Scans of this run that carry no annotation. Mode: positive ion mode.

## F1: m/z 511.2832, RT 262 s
[109.104, 37]
[112.080, 44]
[136.037, 39]
[164.035, 40]
[164.066, 40]
[171.068, 45]
[178.061, 49]
[211.157, 39]
[229.155, 41]
[237.159, 37]
[239.139, 35]
[264.100, 37]
[296.870, 35]
[298.187, 34]
[331.819, 51]
[348.041, 38]
[362.375, 38]
[364.081, 41]
[368.225, 38]
[374.973, 34]
[379.830, 58]
[400.135, 47]
[410.819, 47]
[412.841, 39]
[429.804, 38]
[439.240, 35]
[447.317, 36]
[452.671, 52]
[458.266, 43]
[464.422, 39]
[465.151, 38]
[474.016, 43]
[493.284, 100]
[493.327, 40]
[508.197, 37]
[511.285, 89]

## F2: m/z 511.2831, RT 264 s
[147.120, 19]
[149.124, 20]
[164.047, 19]
[178.039, 21]
[182.085, 19]
[252.899, 22]
[253.201, 18]
[255.175, 18]
[282.872, 19]
[306.191, 19]
[334.266, 18]
[346.044, 24]
[357.338, 19]
[360.869, 28]
[368.252, 35]
[370.101, 19]
[395.841, 19]
[419.830, 19]
[424.517, 18]
[430.946, 19]
[433.071, 19]
[435.131, 19]
[441.089, 19]
[449.819, 23]
[456.801, 21]
[465.335, 19]
[466.305, 25]
[469.054, 21]
[475.254, 35]
[475.437, 18]
[490.786, 21]
[491.037, 20]
[493.270, 58]
[494.266, 29]
[509.332, 19]
[511.287, 100]

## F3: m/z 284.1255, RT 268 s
[111.082, 41]
[185.006, 17]
[188.002, 48]
[189.155, 39]
[196.914, 35]
[198.936, 34]
[204.914, 43]
[222.098, 27]
[224.184, 22]
[224.887, 38]
[226.928, 59]
[226.959, 52]
[233.918, 46]
[234.183, 35]
[234.953, 41]
[235.014, 40]
[235.958, 25]
[240.917, 18]
[241.925, 39]
[242.907, 42]
[243.899, 31]
[244.941, 40]
[246.881, 28]
[251.919, 40]
[258.282, 22]
[260.910, 43]
[260.930, 37]
[260.943, 52]
[261.919, 47]
[262.976, 30]
[263.938, 45]
[264.892, 22]
[265.213, 27]
[269.852, 31]
[269.915, 100]
[270.922, 42]

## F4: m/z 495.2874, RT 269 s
[112.141, 73]
[130.063, 86]
[131.047, 96]
[133.058, 71]
[161.101, 86]
[162.133, 70]
[221.124, 70]
[223.160, 73]
[247.056, 88]
[268.214, 68]
[270.987, 70]
[276.105, 75]
[293.122, 68]
[303.000, 75]
[330.252, 82]
[332.326, 80]
[350.215, 68]
[356.879, 79]
[362.340, 96]
[363.845, 71]
[367.374, 91]
[368.858, 68]
[378.029, 77]
[378.865, 88]
[390.863, 82]
[397.786, 71]
[411.815, 93]
[416.835, 96]
[424.836, 70]
[442.162, 77]
[456.950, 88]
[460.315, 98]
[477.356, 91]
[478.125, 80]
[491.257, 88]
[495.288, 100]

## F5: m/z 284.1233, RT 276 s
[159.136, 30]
[184.020, 42]
[197.073, 50]
[206.929, 52]
[220.176, 35]
[222.917, 36]
[223.101, 35]
[227.886, 37]
[230.077, 50]
[232.933, 28]
[233.897, 44]
[234.955, 33]
[236.924, 29]
[239.084, 48]
[239.934, 46]
[240.930, 43]
[241.953, 32]
[242.902, 100]
[244.932, 64]
[246.934, 37]
[247.212, 30]
[248.098, 35]
[251.926, 44]
[254.906, 28]
[254.940, 64]
[258.938, 35]
[259.924, 53]
[260.912, 94]
[260.964, 41]
[261.138, 28]
[261.919, 50]
[261.965, 52]
[262.953, 65]
[269.920, 71]
[276.127, 42]
[281.912, 35]

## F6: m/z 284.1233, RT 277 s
[105.068, 28]
[116.934, 33]
[129.099, 36]
[165.030, 40]
[174.895, 31]
[185.109, 32]
[200.954, 34]
[202.179, 29]
[209.124, 38]
[215.882, 41]
[234.908, 44]
[234.946, 30]
[235.910, 33]
[241.081, 31]
[242.953, 30]
[244.904, 45]
[244.936, 70]
[246.891, 28]
[247.907, 33]
[250.939, 39]
[252.905, 38]
[258.935, 35]
[260.104, 34]
[260.915, 85]
[261.928, 40]
[262.029, 35]
[262.909, 35]
[262.950, 54]
[266.913, 28]
[267.124, 34]
[267.954, 100]
[269.922, 66]
[270.921, 79]
[271.912, 42]
[276.142, 35]
[276.926, 33]

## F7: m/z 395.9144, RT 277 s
[154.031, 36]
[166.095, 56]
[187.014, 42]
[257.072, 46]
[262.938, 40]
[280.895, 47]
[283.907, 56]
[286.049, 50]
[288.054, 63]
[289.903, 50]
[291.166, 72]
[299.897, 49]
[303.832, 47]
[308.926, 50]
[309.168, 88]
[312.832, 49]
[314.830, 50]
[323.038, 43]
[327.197, 53]
[329.888, 35]
[341.858, 53]
[343.080, 47]
[346.882, 44]
[354.883, 100]
[355.881, 84]
[356.005, 49]
[359.892, 36]
[360.866, 41]
[361.380, 58]
[368.183, 51]
[372.343, 44]
[377.905, 69]
[378.889, 38]
[380.000, 37]
[394.213, 38]
[395.909, 38]

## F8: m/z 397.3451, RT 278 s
[144.981, 23]
[174.189, 34]
[194.910, 23]
[234.896, 26]
[254.880, 27]
[258.919, 22]
[271.885, 33]
[291.898, 25]
[300.907, 26]
[306.341, 27]
[306.849, 24]
[309.174, 25]
[312.896, 23]
[318.866, 30]
[322.875, 22]
[326.806, 23]
[328.892, 36]
[330.853, 28]
[335.118, 31]
[337.857, 23]
[337.894, 30]
[346.874, 44]
[347.381, 25]
[350.860, 27]
[353.880, 23]
[354.374, 32]
[354.890, 43]
[359.889, 23]
[360.904, 25]
[363.004, 33]
[366.114, 34]
[377.899, 100]
[378.896, 45]
[380.385, 32]
[381.977, 22]
[389.842, 23]

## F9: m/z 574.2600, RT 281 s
[174.974, 16]
[217.009, 18]
[233.055, 15]
[272.902, 17]
[322.163, 18]
[335.099, 15]
[366.784, 17]
[367.870, 15]
[437.178, 16]
[445.816, 17]
[452.167, 19]
[459.284, 19]
[462.243, 15]
[466.803, 19]
[475.814, 17]
[483.542, 23]
[487.262, 18]
[490.781, 18]
[492.192, 16]
[494.211, 16]
[501.293, 22]
[506.207, 17]
[509.286, 15]
[511.074, 21]
[515.225, 34]
[516.233, 19]
[533.236, 39]
[534.245, 19]
[551.245, 100]
[552.245, 30]
[552.548, 16]
[567.994, 17]
[569.250, 60]
[570.250, 61]
[571.264, 24]
[572.292, 15]

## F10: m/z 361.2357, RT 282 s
[174.036, 23]
[212.915, 34]
[231.933, 27]
[232.931, 43]
[263.906, 36]
[267.115, 30]
[271.934, 36]
[279.887, 38]
[287.929, 29]
[289.852, 38]
[290.903, 34]
[292.901, 24]
[294.855, 26]
[297.905, 24]
[299.900, 31]
[300.911, 34]
[301.062, 23]
[310.879, 37]
[312.885, 26]
[313.874, 28]
[314.206, 31]
[314.375, 26]
[316.894, 26]
[320.872, 33]
[320.936, 31]
[321.380, 45]
[322.899, 38]
[329.400, 42]
[329.884, 29]
[329.971, 38]
[336.902, 26]
[337.865, 22]
[338.995, 39]
[341.233, 24]
[354.067, 26]
[361.234, 100]

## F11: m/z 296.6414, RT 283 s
[161.096, 18]
[173.127, 17]
[197.098, 20]
[204.929, 18]
[206.912, 17]
[214.922, 31]
[224.929, 25]
[227.067, 22]
[228.126, 17]
[230.931, 18]
[232.929, 25]
[239.087, 21]
[244.910, 18]
[248.092, 18]
[250.944, 31]
[253.912, 23]
[255.062, 19]
[255.935, 29]
[257.097, 18]
[258.129, 25]
[259.120, 20]
[260.915, 37]
[262.106, 17]
[264.905, 21]
[267.121, 43]
[267.163, 17]
[274.110, 17]
[274.910, 40]
[275.065, 21]
[276.026, 17]
[276.126, 100]
[276.747, 17]
[285.132, 55]
[286.123, 18]
[288.125, 18]
[293.126, 21]

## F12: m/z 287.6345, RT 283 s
[126.057, 37]
[131.052, 29]
[143.083, 29]
[169.113, 32]
[175.019, 27]
[198.934, 32]
[201.086, 38]
[210.060, 32]
[213.914, 34]
[220.933, 30]
[222.982, 28]
[225.911, 39]
[226.929, 51]
[228.084, 37]
[232.093, 31]
[234.046, 34]
[237.080, 29]
[241.084, 29]
[241.875, 31]
[244.941, 57]
[246.940, 30]
[250.133, 38]
[258.114, 32]
[258.199, 27]
[259.117, 31]
[260.123, 29]
[264.905, 32]
[267.118, 82]
[269.150, 38]
[272.981, 28]
[273.090, 29]
[275.145, 35]
[276.130, 100]
[277.131, 36]
[285.130, 88]
[286.123, 30]

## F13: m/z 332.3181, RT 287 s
[159.028, 50]
[174.914, 46]
[199.793, 17]
[201.953, 20]
[229.890, 47]
[230.928, 37]
[234.898, 37]
[246.884, 50]
[247.084, 37]
[250.919, 42]
[254.879, 43]
[259.299, 17]
[264.879, 61]
[272.891, 91]
[273.889, 43]
[276.122, 38]
[276.896, 38]
[277.936, 19]
[284.307, 30]
[284.943, 39]
[290.901, 58]
[291.909, 59]
[292.071, 24]
[292.894, 35]
[294.922, 71]
[295.941, 60]
[297.891, 50]
[299.900, 100]
[300.899, 35]
[302.893, 21]
[308.911, 45]
[311.040, 50]
[312.935, 40]
[313.853, 31]
[314.311, 28]
[315.313, 31]

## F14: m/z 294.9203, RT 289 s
[140.924, 41]
[149.134, 43]
[158.925, 62]
[160.990, 42]
[170.928, 40]
[180.947, 37]
[188.046, 46]
[192.910, 43]
[194.927, 36]
[200.019, 38]
[212.022, 37]
[214.919, 51]
[228.929, 37]
[230.938, 36]
[232.931, 68]
[234.951, 63]
[236.089, 56]
[237.163, 48]
[258.113, 45]
[259.057, 43]
[259.928, 46]
[260.027, 40]
[267.128, 43]
[267.918, 42]
[268.045, 37]
[269.923, 47]
[270.843, 51]
[272.919, 42]
[275.086, 38]
[275.990, 40]
[276.126, 100]
[277.930, 40]
[278.922, 36]
[280.904, 57]
[285.135, 45]
[293.139, 38]

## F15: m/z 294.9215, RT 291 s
[109.033, 56]
[130.073, 42]
[134.942, 34]
[156.040, 47]
[158.149, 50]
[158.930, 42]
[162.024, 32]
[170.931, 32]
[197.934, 38]
[205.952, 55]
[206.881, 44]
[212.926, 41]
[214.920, 100]
[218.912, 36]
[223.140, 35]
[224.887, 35]
[230.904, 50]
[231.131, 34]
[234.949, 33]
[237.160, 34]
[238.071, 52]
[242.098, 37]
[246.091, 47]
[248.092, 36]
[250.936, 81]
[251.907, 46]
[254.889, 46]
[256.878, 41]
[257.114, 37]
[266.095, 47]
[269.917, 50]
[270.892, 38]
[271.944, 38]
[275.171, 34]
[276.125, 38]
[293.337, 41]

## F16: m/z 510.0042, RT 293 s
[164.043, 63]
[174.138, 49]
[190.050, 56]
[279.182, 53]
[326.867, 69]
[330.115, 52]
[337.999, 63]
[357.037, 71]
[368.003, 49]
[371.886, 48]
[381.164, 88]
[382.847, 55]
[383.295, 58]
[392.228, 56]
[406.958, 52]
[410.835, 51]
[426.827, 60]
[443.220, 66]
[446.854, 49]
[448.845, 64]
[455.816, 49]
[456.823, 52]
[461.806, 59]
[467.271, 49]
[469.842, 60]
[473.903, 53]
[475.266, 55]
[476.118, 60]
[481.087, 100]
[482.825, 55]
[484.277, 67]
[485.188, 64]
[488.061, 71]
[493.287, 48]
[494.272, 69]
[495.294, 60]

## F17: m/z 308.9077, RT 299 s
[188.043, 36]
[204.897, 26]
[206.041, 33]
[209.043, 30]
[212.106, 28]
[212.921, 38]
[218.056, 26]
[225.914, 31]
[229.878, 26]
[230.886, 37]
[230.928, 40]
[232.084, 26]
[248.092, 32]
[248.939, 28]
[250.916, 24]
[251.046, 30]
[258.109, 22]
[264.899, 22]
[265.910, 36]
[267.075, 24]
[267.121, 69]
[268.126, 32]
[268.922, 47]
[269.179, 27]
[276.123, 100]
[277.038, 30]
[277.098, 28]
[285.138, 39]
[286.925, 56]
[288.131, 38]
[289.010, 24]
[290.899, 28]
[299.904, 36]
[300.910, 28]
[303.091, 23]
[307.152, 28]

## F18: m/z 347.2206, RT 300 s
[131.068, 22]
[161.131, 19]
[200.140, 22]
[211.035, 18]
[236.906, 30]
[237.889, 29]
[264.905, 18]
[270.928, 18]
[271.862, 22]
[284.876, 35]
[286.914, 16]
[289.243, 17]
[292.872, 29]
[298.905, 29]
[300.884, 15]
[300.921, 25]
[302.890, 35]
[303.891, 23]
[305.871, 17]
[309.104, 23]
[311.876, 29]
[312.902, 20]
[317.234, 28]
[317.936, 26]
[320.893, 19]
[321.899, 18]
[322.895, 20]
[322.985, 22]
[323.117, 16]
[324.882, 23]
[327.882, 16]
[329.880, 26]
[331.885, 22]
[338.933, 23]
[342.858, 15]
[347.219, 100]

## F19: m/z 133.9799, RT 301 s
[94.871, 100]
[123.958, 71]

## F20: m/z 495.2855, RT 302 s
[126.979, 54]
[138.058, 39]
[166.051, 43]
[181.096, 45]
[183.074, 44]
[184.066, 39]
[194.088, 52]
[213.167, 42]
[218.129, 47]
[241.198, 49]
[248.085, 43]
[252.143, 50]
[253.199, 39]
[282.902, 44]
[301.127, 40]
[306.152, 43]
[343.853, 44]
[347.696, 55]
[359.880, 40]
[368.902, 46]
[370.254, 55]
[371.806, 47]
[385.447, 53]
[386.897, 42]
[407.143, 50]
[415.273, 49]
[416.494, 47]
[434.011, 58]
[441.250, 55]
[448.845, 47]
[450.878, 47]
[452.138, 42]
[455.328, 42]
[459.249, 41]
[463.401, 41]
[477.275, 100]

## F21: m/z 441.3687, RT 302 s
[115.085, 50]
[116.071, 54]
[134.870, 61]
[226.950, 46]
[227.123, 65]
[232.930, 54]
[235.914, 56]
[244.885, 54]
[311.858, 81]
[335.022, 55]
[361.871, 52]
[362.799, 46]
[362.855, 62]
[364.919, 52]
[365.147, 56]
[366.875, 48]
[368.881, 74]
[369.179, 64]
[374.845, 54]
[380.853, 51]
[387.845, 71]
[389.032, 51]
[390.863, 50]
[392.827, 56]
[396.872, 51]
[398.879, 52]
[400.874, 60]
[404.182, 62]
[415.817, 62]
[423.358, 56]
[424.386, 51]
[428.163, 80]
[435.844, 74]
[438.297, 48]
[438.881, 64]
[441.366, 100]

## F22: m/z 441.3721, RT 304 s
[115.092, 19]
[158.081, 19]
[170.933, 18]
[282.885, 18]
[292.322, 20]
[307.151, 21]
[311.387, 18]
[318.883, 18]
[327.914, 20]
[328.307, 22]
[333.814, 24]
[352.328, 26]
[361.190, 17]
[368.877, 24]
[370.847, 18]
[370.882, 17]
[374.849, 27]
[375.396, 23]
[382.360, 21]
[386.838, 23]
[388.895, 19]
[390.685, 21]
[404.863, 23]
[405.334, 21]
[406.829, 19]
[408.496, 19]
[410.851, 21]
[415.849, 23]
[417.091, 22]
[419.162, 39]
[423.357, 29]
[423.423, 17]
[428.846, 22]
[430.834, 19]
[432.859, 20]
[441.366, 100]

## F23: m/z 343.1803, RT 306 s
[94.912, 51]
[161.856, 39]
[212.920, 34]
[214.915, 57]
[219.132, 52]
[230.928, 35]
[237.895, 34]
[240.226, 52]
[245.149, 49]
[245.878, 50]
[247.844, 65]
[254.892, 59]
[256.867, 53]
[259.902, 64]
[262.898, 47]
[265.076, 33]
[266.951, 31]
[270.888, 49]
[275.900, 39]
[276.948, 51]
[281.108, 58]
[288.110, 41]
[290.902, 41]
[296.879, 61]
[297.898, 100]
[300.930, 35]
[307.169, 44]
[310.896, 70]
[320.899, 42]
[327.986, 56]
[330.383, 64]
[330.729, 38]
[333.313, 40]
[340.817, 50]
[340.868, 51]
[341.265, 45]

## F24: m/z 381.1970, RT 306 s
[151.000, 47]
[219.241, 48]
[255.887, 37]
[262.950, 36]
[273.843, 42]
[276.939, 34]
[281.101, 37]
[290.899, 57]
[293.906, 34]
[296.205, 59]
[306.922, 41]
[311.191, 43]
[312.207, 32]
[319.882, 44]
[322.180, 46]
[327.882, 57]
[331.015, 39]
[332.388, 56]
[332.903, 47]
[335.918, 32]
[336.214, 51]
[337.879, 42]
[338.885, 44]
[343.179, 35]
[345.171, 42]
[346.395, 61]
[348.015, 60]
[353.681, 41]
[356.913, 46]
[359.879, 64]
[363.253, 39]
[368.878, 46]
[369.336, 42]
[370.870, 49]
[377.882, 42]
[381.195, 100]

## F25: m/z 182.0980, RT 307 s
[97.970, 34]
[101.955, 78]
[102.038, 38]
[106.855, 51]
[106.966, 55]
[109.097, 35]
[116.929, 44]
[117.980, 43]
[120.949, 35]
[122.062, 48]
[123.052, 57]
[124.974, 92]
[125.988, 30]
[133.981, 52]
[134.943, 100]
[136.123, 53]
[138.964, 37]
[139.969, 45]
[140.945, 34]
[141.960, 68]
[142.990, 42]
[154.959, 60]
[157.988, 35]
[158.957, 42]
[159.968, 81]
[161.978, 35]
[164.958, 45]
[164.992, 44]
[166.970, 34]
[167.953, 37]
[170.962, 46]
[172.092, 44]
[172.970, 50]
[174.991, 37]
[176.985, 49]
[180.022, 53]

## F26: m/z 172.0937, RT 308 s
[105.006, 14]
[118.932, 17]
[126.943, 20]
[130.008, 100]
[130.968, 15]
[132.003, 12]
[133.909, 17]
[133.980, 17]
[134.944, 98]
[138.933, 25]
[139.051, 20]
[143.107, 20]
[145.967, 19]
[148.019, 21]
[148.086, 17]
[150.075, 20]
[152.955, 26]
[153.950, 17]
[154.966, 11]
[156.959, 56]
[156.981, 28]
[159.025, 22]
[159.987, 14]
[163.089, 9]
[163.959, 26]
[165.043, 15]
[166.988, 12]
[170.105, 18]

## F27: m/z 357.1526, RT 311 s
[154.019, 41]
[215.885, 69]
[230.943, 67]
[234.905, 41]
[250.943, 44]
[254.914, 63]
[261.028, 47]
[271.920, 100]
[276.929, 44]
[278.935, 47]
[286.179, 52]
[287.783, 60]
[290.892, 57]
[295.042, 58]
[300.858, 54]
[300.903, 43]
[307.905, 54]
[315.144, 37]
[315.946, 47]
[323.328, 65]
[323.854, 64]
[325.904, 54]
[327.112, 74]
[329.367, 41]
[329.880, 78]
[336.884, 75]
[337.901, 68]
[338.882, 59]
[338.944, 47]
[340.351, 47]
[340.872, 44]
[346.373, 57]
[355.156, 52]
[355.165, 42]
[355.180, 63]
[355.213, 68]

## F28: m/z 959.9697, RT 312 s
[210.949, 33]
[219.766, 33]
[324.724, 4]
[342.207, 4]
[351.202, 16]
[651.242, 14]
[732.640, 12]
[765.688, 27]
[766.530, 13]
[792.305, 8]
[798.419, 26]
[806.600, 20]
[820.670, 18]
[823.584, 29]
[824.126, 18]
[826.641, 22]
[828.832, 29]
[830.121, 32]
[837.760, 18]
[843.134, 16]
[848.948, 25]
[868.074, 41]
[871.641, 24]
[882.632, 21]
[888.569, 9]
[891.963, 10]
[907.289, 12]
[917.701, 21]
[919.913, 8]
[947.094, 19]
[948.025, 16]
[959.962, 100]

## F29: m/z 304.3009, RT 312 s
[158.985, 31]
[166.919, 43]
[167.995, 34]
[198.934, 41]
[201.055, 36]
[206.006, 31]
[206.898, 52]
[212.245, 30]
[215.932, 34]
[221.157, 30]
[232.926, 32]
[235.948, 40]
[238.169, 33]
[238.872, 40]
[239.961, 32]
[246.889, 30]
[246.981, 29]
[247.964, 45]
[249.903, 36]
[256.903, 34]
[260.923, 35]
[262.946, 38]
[263.909, 39]
[265.029, 30]
[265.913, 47]
[269.923, 54]
[271.918, 51]
[272.696, 40]
[273.119, 43]
[274.914, 36]
[279.916, 34]
[281.912, 46]
[288.966, 33]
[291.908, 50]
[302.191, 43]
[304.299, 100]

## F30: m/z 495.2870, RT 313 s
[105.070, 54]
[111.072, 49]
[112.991, 52]
[153.065, 43]
[171.087, 40]
[182.099, 55]
[189.078, 45]
[204.101, 55]
[232.091, 56]
[276.102, 63]
[293.105, 49]
[321.888, 55]
[322.892, 41]
[340.829, 41]
[355.326, 47]
[367.886, 53]
[368.894, 73]
[381.864, 47]
[383.151, 53]
[386.835, 57]
[402.853, 100]
[409.156, 47]
[414.233, 63]
[425.789, 41]
[430.332, 61]
[438.486, 41]
[442.840, 69]
[443.506, 57]
[449.849, 47]
[450.280, 49]
[452.824, 47]
[466.838, 41]
[470.943, 42]
[475.967, 42]
[477.278, 42]
[495.284, 88]

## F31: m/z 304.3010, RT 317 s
[98.024, 19]
[138.016, 15]
[149.092, 12]
[158.977, 19]
[177.040, 17]
[186.902, 21]
[195.020, 12]
[200.894, 17]
[208.945, 17]
[215.018, 17]
[215.888, 19]
[218.893, 16]
[231.094, 12]
[238.884, 15]
[242.909, 19]
[243.905, 11]
[251.919, 19]
[256.909, 15]
[260.977, 19]
[261.916, 15]
[262.918, 20]
[263.886, 21]
[264.905, 19]
[269.714, 14]
[269.922, 28]
[275.124, 22]
[278.925, 13]
[281.915, 12]
[282.915, 21]
[284.090, 19]
[290.899, 21]
[293.766, 20]
[297.195, 17]
[299.879, 21]
[302.284, 13]
[304.299, 100]

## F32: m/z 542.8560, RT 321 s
[314.854, 41]
[363.223, 35]
[372.047, 36]
[388.816, 43]
[400.854, 32]
[407.869, 44]
[408.862, 44]
[410.162, 36]
[410.851, 45]
[419.283, 34]
[434.342, 53]
[436.280, 46]
[436.808, 36]
[442.170, 41]
[445.514, 50]
[446.864, 33]
[447.472, 52]
[447.848, 52]
[448.807, 36]
[450.874, 33]
[454.806, 50]
[459.142, 42]
[461.831, 38]
[464.874, 100]
[466.894, 34]
[477.147, 52]
[477.951, 38]
[480.114, 40]
[480.476, 35]
[486.661, 54]
[494.688, 34]
[498.493, 74]
[499.010, 53]
[516.502, 41]
[526.791, 33]
[531.398, 41]

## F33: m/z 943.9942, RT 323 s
[407.801, 20]
[412.821, 26]
[558.774, 18]
[559.127, 50]
[565.120, 6]
[696.489, 36]
[697.728, 32]
[707.053, 54]
[717.931, 38]
[760.341, 39]
[764.350, 19]
[765.076, 6]
[771.046, 19]
[781.002, 9]
[783.622, 29]
[795.599, 11]
[811.068, 31]
[817.657, 22]
[820.657, 46]
[833.717, 37]
[851.255, 36]
[862.083, 13]
[863.619, 38]
[885.428, 52]
[931.731, 15]
[943.998, 100]

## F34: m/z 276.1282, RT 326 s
[104.012, 8]
[105.068, 9]
[120.947, 8]
[134.942, 20]
[155.097, 10]
[165.905, 10]
[168.929, 9]
[180.944, 19]
[183.077, 13]
[191.950, 8]
[192.885, 12]
[195.916, 10]
[198.930, 16]
[198.961, 17]
[199.932, 11]
[200.930, 10]
[210.966, 9]
[216.946, 36]
[217.065, 10]
[217.948, 15]
[224.914, 10]
[230.080, 8]
[230.932, 9]
[233.909, 14]
[234.954, 100]
[235.009, 12]
[238.903, 10]
[246.944, 8]
[250.939, 10]
[251.090, 12]
[252.962, 10]
[254.068, 9]
[257.970, 51]
[259.954, 9]
[264.935, 11]
[266.072, 9]

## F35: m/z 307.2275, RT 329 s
[121.102, 34]
[134.949, 35]
[145.043, 33]
[153.992, 36]
[212.909, 31]
[212.938, 30]
[230.083, 31]
[236.902, 31]
[237.083, 35]
[240.044, 35]
[241.081, 33]
[245.894, 32]
[245.941, 30]
[251.909, 31]
[252.905, 33]
[256.979, 38]
[259.113, 48]
[260.912, 37]
[261.884, 41]
[262.912, 31]
[264.906, 36]
[267.121, 32]
[268.126, 35]
[269.932, 34]
[272.895, 41]
[275.250, 33]
[276.128, 100]
[276.227, 36]
[284.258, 35]
[285.129, 63]
[285.153, 35]
[286.923, 73]
[289.192, 31]
[295.917, 37]
[305.214, 32]
[305.299, 31]

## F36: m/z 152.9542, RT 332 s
[106.993, 17]
[110.013, 17]
[113.966, 24]
[132.001, 24]
[134.943, 100]
[143.066, 14]
[146.029, 25]
[152.956, 38]

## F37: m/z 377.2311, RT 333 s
[222.902, 41]
[240.942, 64]
[242.903, 64]
[248.951, 63]
[254.873, 58]
[255.213, 57]
[272.881, 47]
[280.905, 49]
[290.896, 46]
[297.246, 41]
[299.910, 51]
[302.364, 56]
[305.898, 100]
[306.922, 49]
[307.909, 36]
[308.929, 68]
[311.921, 49]
[313.863, 47]
[314.854, 42]
[317.018, 44]
[318.866, 42]
[328.877, 43]
[329.883, 63]
[331.214, 48]
[334.095, 74]
[334.913, 42]
[335.095, 46]
[335.868, 62]
[336.883, 85]
[338.365, 60]
[345.116, 63]
[346.881, 60]
[348.876, 67]
[355.115, 68]
[359.099, 41]
[359.997, 52]

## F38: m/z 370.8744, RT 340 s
[192.937, 42]
[206.243, 33]
[227.885, 32]
[240.010, 32]
[262.077, 33]
[263.867, 35]
[274.913, 48]
[276.852, 36]
[277.090, 31]
[280.211, 49]
[286.939, 32]
[290.895, 29]
[297.880, 28]
[299.899, 30]
[300.871, 32]
[302.377, 45]
[314.007, 36]
[318.386, 39]
[319.028, 33]
[320.932, 27]
[323.009, 42]
[323.230, 28]
[324.856, 25]
[329.901, 38]
[330.845, 28]
[334.872, 32]
[336.874, 29]
[343.377, 33]
[348.103, 41]
[350.918, 25]
[353.262, 24]
[354.889, 100]
[355.902, 31]
[366.151, 37]
[368.434, 31]
[368.871, 42]

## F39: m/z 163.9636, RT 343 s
[97.096, 44]
[106.962, 36]
[117.960, 44]
[122.061, 100]
[123.944, 55]
[125.986, 42]
[128.068, 7]
[132.081, 49]
[133.983, 52]
[144.005, 46]
[160.110, 12]
[162.011, 53]

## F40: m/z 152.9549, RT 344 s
[113.959, 29]
[116.935, 38]
[118.886, 21]
[134.941, 100]
[141.981, 25]

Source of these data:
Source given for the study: Montastraea annularis
Acquired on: maXis
Sample: method: maXis
Project: M annularis microbial community isolates
